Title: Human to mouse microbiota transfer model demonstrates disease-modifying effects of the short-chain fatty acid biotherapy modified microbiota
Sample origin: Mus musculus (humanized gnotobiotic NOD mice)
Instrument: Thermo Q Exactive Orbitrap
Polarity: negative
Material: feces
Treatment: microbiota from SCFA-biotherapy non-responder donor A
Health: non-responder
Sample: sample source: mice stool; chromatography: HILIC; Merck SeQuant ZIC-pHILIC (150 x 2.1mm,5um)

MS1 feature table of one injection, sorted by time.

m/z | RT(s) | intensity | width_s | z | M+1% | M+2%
116.9506 | 990 | 2.3e5 | 23 | - | - | -
260.8803 | 990 | 2.1e5 | 38 | - | - | -
261.1456 | 991 | 6.6e5 | 16 | - | - | -
322.0776 | 991 | 3.4e5 | 17 | - | - | -
172.9169 | 992 | 2.2e6 | 100 | - | - | -
327.0831 | 992 | 1.5e6 | 14 | 1 | 16 | -
323.1457 | 992 | 5.3e5 | 16 | 1 | 15 | -
237.8644 | 992 | 3.0e5 | 46 | - | - | -
90.9712 | 993 | 1.5e6 | 10 | - | - | -
290.0879 | 994 | 1.1e6 | 17 | 1 | 16 | -
295.1297 | 994 | 4.5e5 | 15 | 1 | 20 | -
294.8512 | 994 | 3.2e5 | 49 | - | - | -
365.0384 | 994 | 2.5e5 | 16 | - | - | -
251.1399 | 994 | 2.4e5 | 12 | - | - | -
116.9661 | 994 | 2.1e5 | 27 | - | - | -
274.1046 | 995 | 6.0e5 | 18 | 1 | 14 | -
452.3317 | 995 | 4.2e5 | 80 | - | - | -
116.9725 | 995 | 2.4e5 | 15 | - | - | -
174.9150 | 995 | 2.1e5 | 61 | - | - | -
367.1983 | 996 | 7.6e5 | 16 | - | - | -
187.0246 | 996 | 5.1e5 | 16 | - | - | -
414.7653 | 996 | 2.1e5 | 27 | - | - | -
238.8588 | 997 | 2.1e6 | 47 | - | - | -
376.7710 | 997 | 3.0e5 | 32 | - | - | -
274.1407 | 997 | 2.4e5 | 17 | - | - | -
353.0713 | 998 | 7.7e5 | 34 | - | - | -
254.8723 | 998 | 5.0e5 | 38 | - | - | -
172.9256 | 998 | 4.1e5 | 43 | - | - | -
282.8875 | 998 | 3.5e5 | 59 | - | - | -
430.7387 | 998 | 2.4e5 | 35 | - | - | -
338.8156 | 999 | 6.3e5 | 41 | - | - | -
156.9134 | 999 | 5.3e5 | 52 | - | - | -
97.9837 | 999 | 4.8e5 | 61 | - | - | -
118.9635 | 999 | 2.8e5 | 60 | - | - | -
303.1311 | 999 | 2.5e5 | 16 | - | - | -
138.9414 | 999 | 1.4e6 | 106 | - | - | -
193.0351 | 999 | 8.9e5 | 38 | - | - | -
156.9518 | 999 | 3.5e5 | 71 | - | - | -
739.4969 | 999 | 3.5e5 | 98 | - | - | -
200.9417 | 1000 | 8.9e5 | 105 | - | - | -
222.8848 | 1000 | 5.0e5 | 57 | - | - | -
298.8614 | 1001 | 1.8e6 | 45 | 1 | 6 | -
292.8273 | 1001 | 1.1e6 | 37 | - | - | -
715.4715 | 1001 | 3.1e5 | 121 | - | - | -
336.8179 | 1002 | 2.0e6 | 42 | - | - | -
115.0035 | 1002 | 1.6e6 | 15 | 1 | 5 | -
139.5029 | 1002 | 7.9e5 | 13 | - | - | -
438.7714 | 1002 | 3.4e5 | 33 | - | - | -
331.1261 | 1002 | 2.9e5 | 17 | - | - | -
317.9687 | 1002 | 2.9e5 | 14 | - | - | -
498.7731 | 1002 | 2.3e5 | 26 | - | - | -
242.8948 | 1002 | 2.3e5 | 48 | - | - | -
216.9156 | 1003 | 1.9e6 | 53 | - | - | -
280.0129 | 1003 | 1.7e6 | 15 | 1 | 10 | -
398.8171 | 1003 | 8.5e5 | 38 | - | - | -
254.8608 | 1003 | 8.0e5 | 68 | - | - | -
217.0048 | 1003 | 4.6e5 | 14 | - | - | -
218.9134 | 1003 | 3.1e5 | 46 | - | - | -
219.9918 | 1003 | 2.5e5 | 13 | - | - | -
182.9311 | 1004 | 1.4e6 | 105 | 1 | 6 | -
358.7989 | 1004 | 5.3e5 | 38 | - | - | -
400.8156 | 1004 | 3.3e5 | 33 | - | - | -
158.9372 | 1004 | 2.9e5 | 82 | - | - | -
116.9743 | 1004 | 2.7e5 | 16 | - | - | -
162.9474 | 1005 | 1.8e6 | 72 | - | - | -
90.9712 | 1005 | 1.5e6 | 5 | - | - | -
200.9030 | 1005 | 1.1e6 | 48 | - | - | -
320.8443 | 1005 | 6.6e5 | 41 | - | - | -
177.9312 | 1005 | 6.4e5 | 55 | - | - | -
273.0614 | 1005 | 5.4e5 | 16 | - | - | -
260.0412 | 1005 | 4.9e5 | 10 | - | - | -
117.9628 | 1005 | 3.9e5 | 56 | - | - | -
294.8255 | 1005 | 3.4e5 | 34 | - | - | -
244.9316 | 1005 | 2.1e5 | 66 | - | - | -
300.8593 | 1006 | 4.0e5 | 43 | - | - | -
262.9032 | 1006 | 4.0e5 | 48 | - | - | -
360.8615 | 1006 | 3.6e5 | 37 | - | - | -
160.9382 | 1006 | 2.0e5 | 39 | - | - | -
118.9575 | 1007 | 2.3e6 | 75 | - | - | -
374.7726 | 1007 | 7.6e5 | 36 | - | - | -
238.8859 | 1007 | 4.6e5 | 73 | - | - | -
116.9509 | 1007 | 2.6e5 | 36 | - | - | -
116.9438 | 1007 | 2.4e5 | 17 | - | - | -
474.7263 | 1007 | 2.3e5 | 31 | - | - | -
160.9354 | 1007 | 2.1e5 | 53 | - | - | -
451.3284 | 1008 | 1.5e6 | 94 | - | - | -
156.9388 | 1008 | 1.1e6 | 81 | 1 | 16 | -
436.7731 | 1008 | 9.1e5 | 37 | - | - | -
420.7997 | 1008 | 3.5e5 | 41 | - | - | -
536.7292 | 1008 | 2.9e5 | 32 | - | - | -
255.0750 | 1008 | 2.7e5 | 15 | - | - | -
443.1401 | 1008 | 2.6e5 | 22 | - | - | -
276.8534 | 1009 | 8.2e5 | 54 | - | - | -
279.0173 | 1010 | 5.0e5 | 23 | - | - | -
503.1612 | 1010 | 1.6e6 | 44 | - | - | -
217.1191 | 1010 | 9.0e5 | 14 | 1 | 11 | -
425.1294 | 1010 | 2.2e5 | 30 | - | - | -
96.9696 | 1011 | 5.3e5 | 12 | - | - | -
579.0723 | 1011 | 3.0e5 | 36 | - | - | -
141.9735 | 1012 | 7.6e5 | 69 | - | - | -
119.0015 | 1012 | 3.9e5 | 63 | - | - | -
194.9967 | 1012 | 2.9e5 | 14 | - | - | -
145.0141 | 1012 | 2.7e5 | 15 | - | - | -
100.9645 | 1012 | 2.1e5 | 57 | - | - | -
541.1168 | 1013 | 8.4e5 | 38 | 1 | 25 | -
394.1836 | 1013 | 3.1e5 | 19 | - | - | -
582.1427 | 1013 | 2.7e5 | 35 | - | - | -
245.1253 | 1014 | 1.2e6 | 15 | - | - | -
283.0813 | 1014 | 3.5e5 | 12 | - | - | -
116.9677 | 1014 | 2.3e5 | 12 | - | - | -
90.9711 | 1015 | 1.4e6 | 4 | - | - | -
504.1645 | 1015 | 3.4e5 | 47 | 1 | 38 | -
224.0561 | 1016 | 8.4e5 | 16 | - | - | -
487.3052 | 1017 | 1.6e6 | 204 | - | - | -
677.4959 | 1017 | 5.5e5 | 85 | - | - | -
247.1298 | 1017 | 4.5e5 | 24 | - | - | -
140.9787 | 1017 | 3.6e5 | 78 | - | - | -
446.1885 | 1017 | 2.5e5 | 20 | - | - | -
271.0458 | 1017 | 2.0e5 | 18 | - | - | -
290.1553 | 1018 | 2.4e5 | 13 | - | - | -
327.1075 | 1019 | 4.2e5 | 14 | - | - | -
307.0715 | 1020 | 1.4e6 | 16 | 1 | 17 | -
287.0523 | 1020 | 5.1e5 | 19 | - | - | -
217.0352 | 1020 | 4.3e5 | 20 | - | - | -
345.0272 | 1020 | 3.8e5 | 15 | - | - | -
455.1888 | 1020 | 3.5e5 | 28 | - | - | -
253.0385 | 1021 | 9.7e5 | 16 | - | - | -
277.1403 | 1021 | 5.3e5 | 25 | - | - | -
592.9690 | 1021 | 3.8e5 | 15 | - | - | -
678.4987 | 1021 | 2.2e5 | 89 | - | - | -
289.1516 | 1021 | 1.9e6 | 16 | - | - | -
544.1876 | 1021 | 7.2e5 | 31 | 1 | 29 | -
382.1350 | 1021 | 2.6e5 | 11 | - | - | -
90.9711 | 1022 | 1.5e6 | 5 | - | - | -
317.1970 | 1022 | 4.8e5 | 6 | - | - | -
673.1589 | 1022 | 2.3e5 | 18 | - | - | -
377.0859 | 1023 | 1.0e6 | 16 | - | - | -
495.0126 | 1023 | 3.5e5 | 15 | - | - | -
477.0395 | 1023 | 3.1e5 | 14 | - | - | -
116.9450 | 1023 | 3.1e5 | 5 | - | - | -
116.9680 | 1023 | 2.0e5 | 18 | - | - | -
317.1855 | 1024 | 7.8e5 | 15 | - | - | -
635.2043 | 1024 | 6.6e5 | 34 | 1 | 30 | -
439.0840 | 1024 | 2.7e5 | 13 | - | - | -
343.0888 | 1024 | 2.3e5 | 14 | - | - | -
514.9933 | 1024 | 2.2e5 | 16 | - | - | -
455.0582 | 1025 | 1.0e6 | 15 | 1 | 26 | 18
263.1147 | 1025 | 4.8e5 | 16 | - | - | -
397.2091 | 1025 | 4.2e5 | 19 | - | - | -
433.1923 | 1025 | 2.9e5 | 19 | - | - | -
390.1448 | 1025 | 2.2e5 | 28 | - | - | -
90.9711 | 1026 | 1.4e6 | 5 | - | - | -
673.2557 | 1026 | 1.0e6 | 12 | 1 | 37 | -
493.0140 | 1026 | 9.8e5 | 15 | 1 | 20 | -
351.0386 | 1026 | 4.7e5 | 32 | - | - | -
703.1687 | 1026 | 3.2e5 | 30 | - | - | -
340.1285 | 1026 | 3.0e5 | 27 | - | - | -
228.0512 | 1026 | 2.6e5 | 18 | - | - | -
433.0496 | 1026 | 2.4e5 | 16 | - | - | -
635.2997 | 1027 | 2.0e6 | 11 | 1 | 29 | -
711.2110 | 1027 | 4.5e5 | 14 | 1 | 42 | -
451.1912 | 1027 | 4.3e5 | 41 | 1 | 31 | -
449.0235 | 1027 | 3.2e5 | 15 | - | - | -
343.1439 | 1027 | 2.7e5 | 17 | - | - | -
515.1246 | 1027 | 2.6e5 | 28 | - | - | -
166.9836 | 1027 | 2.3e5 | 235 | - | - | -
118.9633 | 1027 | 2.1e5 | 5 | - | - | -
317.1079 | 1028 | 9.4e5 | 14 | - | - | -
299.1360 | 1028 | 6.2e5 | 19 | - | - | -
291.1560 | 1028 | 3.5e5 | 16 | - | - | -
347.1206 | 1028 | 3.3e5 | 13 | - | - | -
749.1666 | 1028 | 2.1e5 | 11 | - | - | -
530.9680 | 1028 | 2.0e5 | 16 | - | - | -
513.3287 | 1029 | 7.8e5 | 108 | - | - | -
657.2805 | 1030 | 2.1e5 | 6 | - | - | -
450.2092 | 1031 | 6.2e5 | 18 | - | - | -
322.0777 | 1031 | 4.8e5 | 17 | - | - | -
666.2176 | 1031 | 4.5e5 | 34 | - | - | -
387.0600 | 1031 | 2.4e5 | 23 | - | - | -
400.1466 | 1031 | 6.7e5 | 16 | 1 | 26 | -
317.0846 | 1031 | 5.3e5 | 8 | - | - | -
317.2188 | 1031 | 4.6e5 | 5 | - | - | -
317.1960 | 1031 | 3.2e5 | 6 | - | - | -
797.2550 | 1032 | 4.4e5 | 28 | - | - | -
438.1258 | 1032 | 3.0e5 | 23 | - | - | -
714.4761 | 1032 | 2.8e5 | 132 | - | - | -
372.1040 | 1032 | 2.1e5 | 15 | - | - | -
665.2142 | 1033 | 1.4e6 | 40 | - | - | -
333.1415 | 1033 | 4.9e5 | 14 | - | - | -
317.0958 | 1034 | 2.6e5 | 5 | - | - | -
191.0195 | 1034 | 2.2e5 | 17 | - | - | -
419.1776 | 1034 | 2.2e5 | 22 | - | - | -
389.1673 | 1035 | 5.6e5 | 21 | - | - | -
325.1072 | 1036 | 7.7e5 | 13 | 1 | 13 | -
380.0765 | 1038 | 4.0e5 | 17 | - | - | -
345.1083 | 1038 | 3.2e5 | 14 | - | - | -
276.0724 | 1040 | 2.6e5 | 18 | - | - | -
827.2668 | 1041 | 5.4e5 | 26 | - | - | -
307.1509 | 1042 | 2.5e6 | 17 | 1 | 15 | 2
239.0560 | 1042 | 3.6e5 | 19 | - | - | -
741.4960 | 1042 | 2.0e5 | 106 | - | - | -
461.1885 | 1043 | 4.4e5 | 29 | 1 | 24 | -
959.3088 | 1043 | 2.7e5 | 24 | 1 | 35 | -
289.0924 | 1043 | 2.2e5 | 22 | - | - | -
267.0157 | 1043 | 2.2e5 | 25 | - | - | -
351.0978 | 1043 | 6.8e5 | 20 | - | - | -
226.0355 | 1043 | 3.8e5 | 14 | 1 | 17 | -
179.0560 | 1044 | 6.6e5 | 17 | - | - | -
275.1361 | 1044 | 5.8e5 | 15 | - | - | -
251.1400 | 1045 | 3.3e5 | 24 | - | - | -
315.1311 | 1045 | 3.1e5 | 32 | - | - | -
458.1111 | 1045 | 2.6e5 | 20 | 1 | 24 | 21
420.1555 | 1047 | 2.2e6 | 26 | 1 | 18 | -
398.1926 | 1047 | 5.9e5 | 15 | 1 | 26 | -
740.4942 | 1048 | 4.6e5 | 159 | - | - | -
989.3193 | 1048 | 2.3e5 | 28 | - | - | -
381.1082 | 1049 | 2.4e6 | 18 | - | - | -
514.3246 | 1049 | 1.0e6 | 213 | - | - | -
297.1203 | 1049 | 2.7e5 | 21 | - | - | -
235.0360 | 1049 | 2.5e5 | 16 | 1 | 13 | -
419.0638 | 1050 | 2.9e5 | 15 | - | - | -
190.0507 | 1051 | 3.8e5 | 18 | - | - | -
198.0407 | 1051 | 2.4e5 | 25 | - | - | -
382.1117 | 1052 | 3.4e5 | 18 | - | - | -
178.0720 | 1053 | 1.1e6 | 18 | 1 | 8 | -
278.0451 | 1053 | 3.8e5 | 14 | - | - | -
424.1949 | 1055 | 3.9e5 | 20 | - | - | -
275.0886 | 1056 | 4.2e5 | 15 | 1 | 12 | -
307.0127 | 1057 | 2.9e5 | 33 | - | - | -
456.1357 | 1059 | 3.6e5 | 18 | 1 | 20 | -
436.1935 | 1060 | 2.9e5 | 18 | 1 | 24 | -
319.1622 | 1062 | 1.8e6 | 15 | 1 | 15 | 3
203.1036 | 1062 | 5.3e5 | 15 | 1 | 9 | -
305.0336 | 1065 | 9.7e5 | 17 | 1 | 13 | -
333.1415 | 1065 | 3.5e5 | 17 | - | - | -
295.0489 | 1066 | 2.1e5 | 16 | - | - | -
516.1183 | 1067 | 2.7e5 | 17 | 1 | 22 | 49
213.0074 | 1069 | 3.4e5 | 21 | - | - | -
241.0119 | 1070 | 1.9e6 | 14 | 1 | 7 | -
389.1675 | 1071 | 2.9e5 | 23 | 1 | 18 | -
305.1467 | 1072 | 4.3e5 | 14 | - | - | -
377.1676 | 1072 | 3.5e5 | 18 | 1 | 21 | -
476.1876 | 1072 | 2.2e5 | 20 | - | - | -
379.0926 | 1075 | 4.8e5 | 18 | - | - | -
369.0671 | 1076 | 1.2e6 | 19 | 1 | 16 | 5
178.9655 | 1079 | 3.3e5 | 15 | - | - | -
387.0603 | 1079 | 2.3e5 | 26 | 1 | 14 | -
624.1446 | 1079 | 2.1e5 | 32 | - | - | -
152.9862 | 1081 | 3.8e5 | 13 | - | - | -
380.0764 | 1084 | 7.9e5 | 20 | 1 | 20 | 6
262.0567 | 1084 | 6.7e5 | 17 | - | - | -
249.0043 | 1084 | 2.4e5 | 16 | 1 | 15 | -
386.0840 | 1085 | 2.4e5 | 20 | 1 | 23 | -
479.1989 | 1086 | 9.3e5 | 31 | - | - | -
96.9696 | 1086 | 6.0e5 | 81 | - | - | -
189.0880 | 1087 | 2.2e5 | 14 | - | - | -
515.3274 | 1088 | 3.0e5 | 109 | - | - | -
225.0074 | 1089 | 2.0e6 | 14 | 1 | 6 | 5
243.0179 | 1089 | 7.4e5 | 18 | 1 | 6 | 5
199.9692 | 1089 | 2.2e5 | 15 | - | - | -
339.0873 | 1092 | 3.0e5 | 14 | 1 | 10 | -
480.2022 | 1092 | 2.1e5 | 33 | - | - | -
359.1245 | 1093 | 4.3e5 | 17 | - | - | -
270.0617 | 1094 | 2.0e5 | 16 | - | - | -
381.1081 | 1095 | 9.9e5 | 18 | 1 | 15 | 6
96.9600 | 1096 | 1.3e6 | 11 | - | - | -
96.9696 | 1098 | 5.6e5 | 9 | - | - | -
244.1666 | 1099 | 2.2e5 | 28 | - | - | -
168.9811 | 1101 | 1.1e6 | 13 | 1 | 4 | 7
357.1403 | 1102 | 5.5e5 | 19 | 1 | 15 | -
217.9763 | 1103 | 5.4e5 | 18 | 1 | 7 | -
96.9600 | 1103 | 1.9e6 | 8 | - | - | -
253.0022 | 1103 | 2.5e5 | 18 | - | - | -
241.0023 | 1104 | 3.9e5 | 17 | 1 | 9 | 7
409.2201 | 1104 | 2.3e5 | 16 | - | - | -
172.9578 | 1105 | 2.8e5 | 55 | - | - | -
244.0461 | 1106 | 3.9e5 | 20 | - | - | -
191.0196 | 1109 | 8.5e5 | 30 | 1 | 7 | -
297.0645 | 1109 | 2.8e5 | 18 | - | - | -
98.9668 | 1115 | 2.1e5 | 36 | - | - | -
96.9696 | 1116 | 5.4e5 | 14 | - | - | -
286.0237 | 1118 | 4.7e5 | 16 | 1 | 11 | -
281.0322 | 1118 | 3.2e5 | 25 | - | - | -
173.0090 | 1119 | 2.1e5 | 22 | - | - | -
220.9760 | 1120 | 1.4e6 | 24 | - | - | -
279.0179 | 1120 | 1.0e6 | 17 | - | - | -
182.9967 | 1120 | 7.3e5 | 14 | - | - | -
268.0461 | 1120 | 3.6e5 | 16 | - | - | -
337.0784 | 1120 | 2.5e5 | 13 | 1 | 10 | -
286.0565 | 1120 | 2.5e5 | 12 | - | - | -
390.1151 | 1123 | 2.7e5 | 15 | - | - | -
175.0246 | 1125 | 1.1e6 | 14 | 1 | 7 | -
285.0281 | 1125 | 3.7e5 | 14 | - | - | -
158.9343 | 1125 | 3.6e5 | 39 | - | - | -
223.0247 | 1125 | 3.1e5 | 19 | 1 | 11 | -
134.9159 | 1125 | 2.1e5 | 23 | - | - | -
152.9175 | 1126 | 8.0e5 | 23 | - | - | -
98.9558 | 1126 | 5.7e5 | 20 | - | - | -
208.9760 | 1126 | 3.7e5 | 15 | - | - | -
224.0563 | 1126 | 2.5e5 | 13 | - | - | -
118.9419 | 1127 | 1.9e6 | 24 | - | - | -
194.9273 | 1127 | 1.0e6 | 11 | - | - | -
216.9091 | 1127 | 5.7e5 | 16 | - | - | -
136.9399 | 1127 | 5.1e5 | 22 | 1 | 17 | 16
234.9916 | 1127 | 2.7e5 | 16 | - | - | -
192.9100 | 1127 | 2.2e5 | 35 | - | - | -
355.0335 | 1128 | 2.2e5 | 18 | 1 | 15 | -
313.0686 | 1128 | 2.2e5 | 13 | - | - | -
180.9423 | 1128 | 2.2e5 | 23 | - | - | -
96.9694 | 1129 | 5.2e5 | 7 | - | - | -
264.0181 | 1130 | 4.3e5 | 20 | - | - | -
320.0665 | 1133 | 2.6e5 | 16 | - | - | -
255.0178 | 1135 | 2.0e5 | 18 | - | - | -
349.1613 | 1145 | 5.7e5 | 22 | - | - | -
317.0511 | 1145 | 5.2e5 | 20 | 1 | 17 | -
98.9667 | 1145 | 2.0e5 | 15 | - | - | -
344.0732 | 1146 | 3.0e5 | 17 | - | - | -
497.2094 | 1148 | 3.5e5 | 16 | - | - | -
238.9866 | 1150 | 3.2e5 | 19 | 1 | 12 | -
241.0022 | 1150 | 3.2e5 | 17 | - | - | -
96.9696 | 1151 | 5.8e5 | 64 | - | - | -
208.9760 | 1151 | 2.9e5 | 15 | - | - | -
381.1080 | 1153 | 5.4e5 | 17 | 1 | 16 | -
301.9974 | 1153 | 2.3e5 | 19 | - | - | -
210.9916 | 1155 | 1.3e6 | 14 | 1 | 7 | 4
98.9667 | 1155 | 2.3e5 | 9 | - | - | -
96.9599 | 1157 | 2.3e6 | 5 | - | - | -
295.0489 | 1162 | 3.7e5 | 15 | - | - | -
90.9712 | 1163 | 2.2e6 | 141 | - | - | -
96.9599 | 1163 | 2.0e6 | 70 | - | - | -
261.0072 | 1163 | 1.0e6 | 21 | 1 | 12 | -
298.0235 | 1166 | 2.8e5 | 15 | 1 | 12 | -
525.1977 | 1166 | 2.8e5 | 21 | - | - | -
254.0127 | 1168 | 7.9e5 | 20 | - | - | -
317.1463 | 1168 | 3.0e5 | 20 | 1 | 16 | -
231.9919 | 1174 | 2.2e5 | 41 | - | - | -
740.4936 | 1176 | 2.6e5 | 145 | - | - | -
168.9811 | 1177 | 4.5e5 | 12 | 1 | 6 | 5
302.0515 | 1182 | 1.6e6 | 12 | 1 | 13 | 3
298.0236 | 1190 | 4.1e5 | 11 | 1 | 10 | -
320.9779 | 1192 | 4.6e5 | 10 | 1 | 9 | -
227.0195 | 1194 | 5.2e5 | 10 | 1 | 13 | -
381.1082 | 1196 | 3.0e5 | 14 | - | - | -
234.9917 | 1198 | 2.2e5 | 12 | - | - | -
96.9696 | 1200 | 5.3e5 | 14 | - | - | -
313.1556 | 1202 | 2.7e5 | 29 | - | - | -
288.0359 | 1206 | 1.1e6 | 9 | 1 | 12 | 2
184.9761 | 1210 | 3.7e5 | 10 | - | - | -
250.9866 | 1212 | 2.0e5 | 18 | 1 | 11 | -
265.9973 | 1217 | 2.2e5 | 14 | 1 | 9 | -
98.9667 | 1220 | 2.0e5 | 12 | - | - | -
261.0072 | 1221 | 9.6e5 | 18 | 1 | 12 | -
192.0427 | 1221 | 2.6e5 | 16 | 2 | 20 | -
231.9919 | 1223 | 2.6e5 | 17 | - | - | -
96.9696 | 1227 | 5.9e5 | 22 | - | - | -
424.2295 | 1228 | 3.4e5 | 13 | 1 | 21 | -
307.1509 | 1228 | 3.2e5 | 35 | - | - | -
443.2254 | 1228 | 3.2e5 | 15 | - | - | -
334.0349 | 1231 | 4.3e5 | 10 | 1 | 14 | -
397.1029 | 1232 | 8.3e5 | 14 | - | - | -
96.9600 | 1234 | 1.2e6 | 9 | - | - | -
96.9696 | 1234 | 5.3e5 | 14 | - | - | -
338.1720 | 1236 | 2.8e5 | 21 | 1 | 19 | -
96.9601 | 1241 | 1.1e6 | 9 | - | - | -
236.9709 | 1242 | 3.6e5 | 17 | 1 | 9 | -
479.1990 | 1245 | 2.7e5 | 15 | 1 | 24 | -
399.2362 | 1247 | 7.9e5 | 10 | 1 | 18 | 4
409.2201 | 1248 | 4.1e5 | 12 | 1 | 21 | -
241.0022 | 1248 | 2.2e5 | 15 | - | - | -
245.0123 | 1251 | 8.2e5 | 12 | 1 | 11 | 5
344.1822 | 1251 | 4.6e5 | 14 | 1 | 17 | -
411.2360 | 1251 | 3.1e5 | 14 | - | - | -
429.2465 | 1256 | 4.2e5 | 17 | 1 | 23 | -
351.2034 | 1257 | 5.0e5 | 13 | 1 | 17 | -
381.2130 | 1259 | 3.1e5 | 13 | 1 | 20 | -
467.2237 | 1261 | 2.7e5 | 13 | 1 | 26 | -
713.4731 | 1261 | 2.3e5 | 150 | - | - | -
386.1928 | 1263 | 2.8e5 | 13 | 1 | 20 | -
326.1718 | 1264 | 3.9e5 | 24 | 1 | 17 | -
398.1928 | 1264 | 3.2e5 | 13 | 1 | 20 | -
96.9696 | 1265 | 5.2e5 | 24 | - | - | -
327.2035 | 1266 | 9.9e5 | 11 | 1 | 18 | -
427.2304 | 1267 | 5.2e5 | 22 | 1 | 24 | -
416.2035 | 1269 | 3.2e5 | 12 | - | - | -
96.9696 | 1272 | 4.5e5 | 7 | - | - | -
161.0930 | 1278 | 3.1e5 | 15 | 1 | 7 | -
432.1982 | 1282 | 1.3e6 | 12 | 1 | 20 | 5
342.1666 | 1282 | 7.2e5 | 13 | 1 | 18 | 3
237.1243 | 1283 | 3.0e5 | 15 | 1 | 11 | -
96.9696 | 1286 | 4.7e5 | 21 | - | - | -
131.0824 | 1287 | 2.6e5 | 13 | - | - | -
261.0072 | 1288 | 2.7e5 | 20 | - | - | -
287.1360 | 1289 | 2.8e5 | 18 | - | - | -
227.1148 | 1289 | 2.6e5 | 17 | - | - | -
339.1300 | 1293 | 2.2e5 | 16 | - | - | -
134.8946 | 1301 | 3.0e5 | 43 | - | - | -
116.9284 | 1302 | 1.4e6 | 40 | - | - | -
220.9760 | 1303 | 3.8e5 | 15 | 1 | 7 | -
194.9056 | 1303 | 4.8e5 | 39 | - | - | -
140.9655 | 1306 | 5.1e5 | 556 | - | - | -
